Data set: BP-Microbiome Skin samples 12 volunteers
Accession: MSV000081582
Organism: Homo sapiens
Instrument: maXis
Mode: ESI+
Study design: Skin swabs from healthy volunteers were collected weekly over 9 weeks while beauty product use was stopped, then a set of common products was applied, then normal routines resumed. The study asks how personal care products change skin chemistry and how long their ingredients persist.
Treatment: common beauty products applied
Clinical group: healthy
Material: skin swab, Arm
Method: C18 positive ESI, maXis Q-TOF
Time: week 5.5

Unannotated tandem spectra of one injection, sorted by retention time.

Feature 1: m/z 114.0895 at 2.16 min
mz 113.0594 intens 31, mz 113.2053 intens 23, mz 114.0912 intens 100

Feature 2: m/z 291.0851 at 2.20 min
mz 113.0932 intens 62, mz 121.9687 intens 53, mz 123.0422 intens 100, mz 139.0373 intens 29, mz 165.0585 intens 32, mz 177.1244 intens 33, mz 201.9111 intens 34, mz 207.0592 intens 42,
mz 222.0264 intens 35, mz 223.0881 intens 35, mz 227.1655 intens 36, mz 239.1270 intens 44, mz 250.9323 intens 33, mz 262.0493 intens 65, mz 271.2551 intens 46, mz 273.1278 intens 59,
mz 274.0814 intens 36, mz 274.1670 intens 26, mz 274.9279 intens 40, mz 275.2642 intens 46, mz 275.9672 intens 17, mz 291.0829 intens 72

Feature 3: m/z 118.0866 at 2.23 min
mz 118.0872 intens 100, mz 118.3666 intens 11

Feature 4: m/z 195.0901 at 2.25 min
mz 89.0604 intens 30, mz 101.0558 intens 29, mz 133.0807 intens 23, mz 134.1032 intens 25, mz 138.0687 intens 38, mz 143.0890 intens 7, mz 151.0536 intens 30, mz 153.9406 intens 30,
mz 177.1059 intens 26, mz 195.0900 intens 100

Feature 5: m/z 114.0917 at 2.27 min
mz 91.5350 intens 28, mz 114.0918 intens 100

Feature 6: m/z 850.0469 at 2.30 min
mz 185.0802 intens 32, mz 228.9157 intens 23, mz 319.9207 intens 17, mz 353.1964 intens 21, mz 369.1040 intens 22, mz 371.0544 intens 17, mz 388.0789 intens 28, mz 391.9184 intens 18,
mz 395.1324 intens 19, mz 416.1384 intens 20, mz 502.1637 intens 21, mz 510.2080 intens 17, mz 523.9446 intens 18, mz 526.9938 intens 20, mz 631.1647 intens 20, mz 676.9768 intens 32,
mz 802.0946 intens 21, mz 807.9987 intens 100, mz 808.1135 intens 19, mz 808.9793 intens 22, mz 809.0232 intens 17, mz 850.0419 intens 22

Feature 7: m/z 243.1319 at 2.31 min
mz 86.0933 intens 49, mz 105.0738 intens 34, mz 107.0927 intens 46, mz 129.0628 intens 36, mz 132.0302 intens 29, mz 132.0986 intens 28, mz 143.1080 intens 44, mz 183.1057 intens 44,
mz 197.0817 intens 36, mz 197.1288 intens 100, mz 197.1766 intens 28, mz 198.0541 intens 13, mz 202.9718 intens 37, mz 211.1295 intens 30, mz 217.0339 intens 26, mz 225.1236 intens 23

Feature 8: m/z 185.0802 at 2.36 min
mz 90.0631 intens 32, mz 125.0515 intens 53, mz 125.0728 intens 26, mz 125.9895 intens 53, mz 138.1083 intens 46, mz 140.0660 intens 16, mz 141.0865 intens 44, mz 142.0634 intens 42,
mz 143.9963 intens 40, mz 149.0616 intens 35, mz 152.1477 intens 26, mz 153.0530 intens 100, mz 154.0712 intens 46, mz 170.0581 intens 41, mz 179.9772 intens 32

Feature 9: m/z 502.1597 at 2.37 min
mz 196.9924 intens 36, mz 219.0623 intens 28, mz 242.0469 intens 23, mz 283.1567 intens 25, mz 295.0674 intens 39, mz 301.0941 intens 26, mz 317.0822 intens 29, mz 356.1087 intens 29,
mz 369.1248 intens 27, mz 378.8605 intens 28, mz 379.1469 intens 34, mz 388.0707 intens 27, mz 396.9320 intens 23, mz 398.1132 intens 33, mz 403.1226 intens 28, mz 404.0811 intens 29,
mz 457.9041 intens 23, mz 458.8021 intens 22, mz 476.7344 intens 32, mz 495.9442 intens 42, mz 500.2744 intens 21, mz 502.1607 intens 100

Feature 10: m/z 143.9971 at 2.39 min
mz 84.9588 intens 100, mz 97.1043 intens 52, mz 99.0039 intens 38, mz 102.0554 intens 51, mz 111.0349 intens 46, mz 121.9664 intens 56, mz 143.9963 intens 64

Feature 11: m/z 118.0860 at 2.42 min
mz 116.9670 intens 23, mz 117.9642 intens 22, mz 118.0509 intens 7, mz 118.0870 intens 100

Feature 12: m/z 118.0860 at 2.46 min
mz 80.9593 intens 7, mz 99.9457 intens 13, mz 114.3460 intens 12, mz 114.6332 intens 6, mz 118.0878 intens 100

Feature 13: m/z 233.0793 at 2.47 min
mz 111.0832 intens 53, mz 118.0488 intens 50, mz 121.0811 intens 54, mz 146.0432 intens 29, mz 156.0988 intens 54, mz 168.9788 intens 41, mz 169.0408 intens 8, mz 205.0900 intens 59,
mz 215.1228 intens 47, mz 233.0772 intens 100

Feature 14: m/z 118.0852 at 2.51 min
mz 80.7608 intens 30, mz 118.0857 intens 100

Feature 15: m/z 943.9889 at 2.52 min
mz 192.1013 intens 14, mz 291.0923 intens 18, mz 330.1018 intens 14, mz 332.1457 intens 15, mz 347.1406 intens 22, mz 376.0256 intens 16, mz 433.1540 intens 13, mz 441.1759 intens 20,
mz 522.9759 intens 14, mz 539.1284 intens 18, mz 597.1205 intens 14, mz 648.1069 intens 16, mz 698.4578 intens 16, mz 754.0346 intens 16, mz 782.3594 intens 14, mz 824.0757 intens 25,
mz 834.0640 intens 15, mz 858.0426 intens 14, mz 862.0652 intens 14, mz 929.2882 intens 17, mz 932.8671 intens 17, mz 943.9925 intens 100

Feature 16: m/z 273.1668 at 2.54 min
mz 113.0614 intens 55, mz 129.1021 intens 44, mz 138.0966 intens 48, mz 156.0888 intens 44, mz 159.0931 intens 61, mz 167.0693 intens 37, mz 169.0796 intens 47, mz 170.0633 intens 56,
mz 184.0793 intens 39, mz 188.0723 intens 57, mz 202.0905 intens 100, mz 202.1173 intens 59, mz 203.1105 intens 29, mz 210.1513 intens 67, mz 213.0924 intens 43, mz 231.1134 intens 27,
mz 248.9271 intens 57, mz 254.8426 intens 42, mz 257.1556 intens 50, mz 257.2347 intens 41, mz 258.0779 intens 40, mz 273.1662 intens 24

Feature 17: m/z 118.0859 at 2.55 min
mz 96.7305 intens 23, mz 118.0844 intens 100

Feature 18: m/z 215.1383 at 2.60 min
mz 93.0705 intens 21, mz 109.1045 intens 24, mz 125.0595 intens 24, mz 141.0441 intens 6, mz 142.0611 intens 18, mz 155.1033 intens 29, mz 156.1088 intens 21, mz 179.0238 intens 17,
mz 179.8493 intens 13, mz 194.1069 intens 33, mz 196.0366 intens 20, mz 197.1124 intens 24, mz 197.1404 intens 26, mz 215.1360 intens 100

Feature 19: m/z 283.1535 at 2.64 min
mz 75.0487 intens 50, mz 115.0358 intens 39, mz 151.0951 intens 41, mz 163.0723 intens 43, mz 189.0907 intens 31, mz 195.1052 intens 26, mz 204.9933 intens 36, mz 206.8790 intens 23,
mz 225.0908 intens 37, mz 225.1415 intens 24, mz 226.9318 intens 24, mz 233.9478 intens 30, mz 235.1717 intens 34, mz 239.1515 intens 25, mz 243.0377 intens 30, mz 255.0332 intens 40,
mz 261.0718 intens 29, mz 265.1411 intens 25, mz 265.2221 intens 32, mz 265.2512 intens 43, mz 267.1422 intens 28, mz 283.1501 intens 100

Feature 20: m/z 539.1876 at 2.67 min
mz 152.0446 intens 100, mz 173.0759 intens 79, mz 175.0377 intens 81, mz 176.0412 intens 67, mz 205.1127 intens 59, mz 207.1004 intens 63, mz 220.0342 intens 67, mz 267.1582 intens 71,
mz 287.1173 intens 84, mz 292.1310 intens 97, mz 301.1044 intens 81, mz 325.0718 intens 76, mz 341.6615 intens 71, mz 347.1456 intens 63, mz 375.1553 intens 89, mz 414.1168 intens 95,
mz 432.2070 intens 63, mz 481.0585 intens 97, mz 497.3129 intens 65, mz 507.4873 intens 90, mz 536.4775 intens 75, mz 537.2651 intens 76

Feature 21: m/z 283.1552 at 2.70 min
mz 99.0415 intens 43, mz 101.9872 intens 49, mz 107.0474 intens 38, mz 135.0810 intens 50, mz 167.1464 intens 40, mz 176.0676 intens 29, mz 216.0860 intens 40, mz 217.0894 intens 42,
mz 265.1540 intens 47, mz 267.1477 intens 52, mz 281.1377 intens 29, mz 283.1511 intens 100

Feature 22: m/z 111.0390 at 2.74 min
mz 77.7015 intens 33, mz 83.0838 intens 42, mz 87.5063 intens 36, mz 90.5221 intens 46, mz 96.0085 intens 50, mz 98.5107 intens 100, mz 99.0138 intens 46, mz 99.5332 intens 73,
mz 100.8301 intens 10, mz 108.5397 intens 54

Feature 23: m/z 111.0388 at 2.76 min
mz 89.5075 intens 47, mz 90.5260 intens 48, mz 92.5707 intens 43, mz 92.9843 intens 23, mz 97.0182 intens 49, mz 98.5101 intens 100, mz 98.6996 intens 13, mz 99.0145 intens 95,
mz 99.5289 intens 96, mz 107.5128 intens 34

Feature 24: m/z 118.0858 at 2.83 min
mz 106.0195 intens 19, mz 118.0873 intens 100

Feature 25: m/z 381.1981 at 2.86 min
mz 139.0468 intens 70, mz 141.1079 intens 61, mz 156.0964 intens 74, mz 163.1130 intens 54, mz 169.1624 intens 64, mz 250.0450 intens 70, mz 250.1614 intens 88, mz 267.1487 intens 75,
mz 277.1573 intens 100, mz 279.7281 intens 76, mz 282.1138 intens 52, mz 284.9557 intens 71, mz 299.1313 intens 65, mz 322.1218 intens 54, mz 323.9690 intens 88, mz 336.2050 intens 52,
mz 339.0212 intens 74, mz 345.1407 intens 57, mz 346.1470 intens 90, mz 361.1686 intens 66, mz 363.3480 intens 78, mz 379.1967 intens 55

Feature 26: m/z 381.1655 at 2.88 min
mz 121.0383 intens 46, mz 121.0877 intens 43, mz 125.0995 intens 59, mz 133.0784 intens 56, mz 137.0614 intens 54, mz 149.0980 intens 45, mz 173.0630 intens 58, mz 186.0306 intens 38,
mz 232.0725 intens 37, mz 233.0304 intens 60, mz 247.1739 intens 37, mz 259.0906 intens 49, mz 307.8164 intens 45, mz 314.0383 intens 45, mz 341.2320 intens 42, mz 349.2137 intens 42,
mz 349.2434 intens 51, mz 352.9796 intens 40, mz 361.1232 intens 40, mz 363.1528 intens 46, mz 365.2906 intens 38, mz 381.1690 intens 100

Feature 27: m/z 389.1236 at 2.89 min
mz 111.0392 intens 63, mz 113.1291 intens 68, mz 119.0510 intens 48, mz 132.1124 intens 68, mz 135.0441 intens 100, mz 143.0081 intens 82, mz 149.0228 intens 62, mz 161.0604 intens 52,
mz 163.0723 intens 66, mz 166.0919 intens 63, mz 186.1635 intens 97, mz 192.0352 intens 53, mz 229.0148 intens 37, mz 239.1362 intens 74, mz 267.1617 intens 93, mz 274.0649 intens 62,
mz 279.1598 intens 47, mz 335.1779 intens 47, mz 342.9012 intens 66, mz 351.2040 intens 78, mz 369.8871 intens 62, mz 374.1855 intens 56

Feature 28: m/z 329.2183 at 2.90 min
mz 95.0835 intens 18, mz 103.8993 intens 15, mz 114.0932 intens 19, mz 137.0614 intens 20, mz 149.0616 intens 15, mz 153.0908 intens 15, mz 155.1056 intens 14, mz 165.0712 intens 21,
mz 175.1167 intens 17, mz 192.0848 intens 15, mz 198.1157 intens 14, mz 206.9819 intens 26, mz 211.0738 intens 17, mz 212.0722 intens 16, mz 221.1505 intens 18, mz 231.1286 intens 15,
mz 253.1225 intens 18, mz 275.1092 intens 18, mz 285.1024 intens 15, mz 311.1335 intens 18, mz 312.1389 intens 15, mz 329.2184 intens 100

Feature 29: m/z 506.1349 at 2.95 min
mz 90.0688 intens 80, mz 121.1009 intens 47, mz 134.1055 intens 66, mz 135.0834 intens 65, mz 138.0967 intens 45, mz 141.0607 intens 61, mz 147.0443 intens 53, mz 153.0564 intens 45,
mz 166.1304 intens 63, mz 177.1641 intens 51, mz 191.1397 intens 68, mz 192.1372 intens 60, mz 195.1747 intens 46, mz 209.1457 intens 82, mz 211.1556 intens 64, mz 314.0772 intens 53,
mz 342.1287 intens 51, mz 365.0780 intens 64, mz 417.1730 intens 46, mz 479.6647 intens 51, mz 483.7966 intens 53, mz 506.1303 intens 100

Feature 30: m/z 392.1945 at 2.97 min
mz 149.0252 intens 18, mz 159.1161 intens 15, mz 167.0694 intens 19, mz 170.1230 intens 13, mz 172.0710 intens 24, mz 201.0900 intens 14, mz 213.1099 intens 13, mz 244.7203 intens 13,
mz 249.0307 intens 19, mz 251.1026 intens 13, mz 251.2504 intens 15, mz 254.0690 intens 13, mz 260.1482 intens 100, mz 261.1534 intens 39, mz 270.0842 intens 17, mz 281.1363 intens 20,
mz 293.0868 intens 18, mz 318.9329 intens 22, mz 333.0159 intens 16, mz 338.1799 intens 17, mz 361.1723 intens 13, mz 392.1926 intens 56
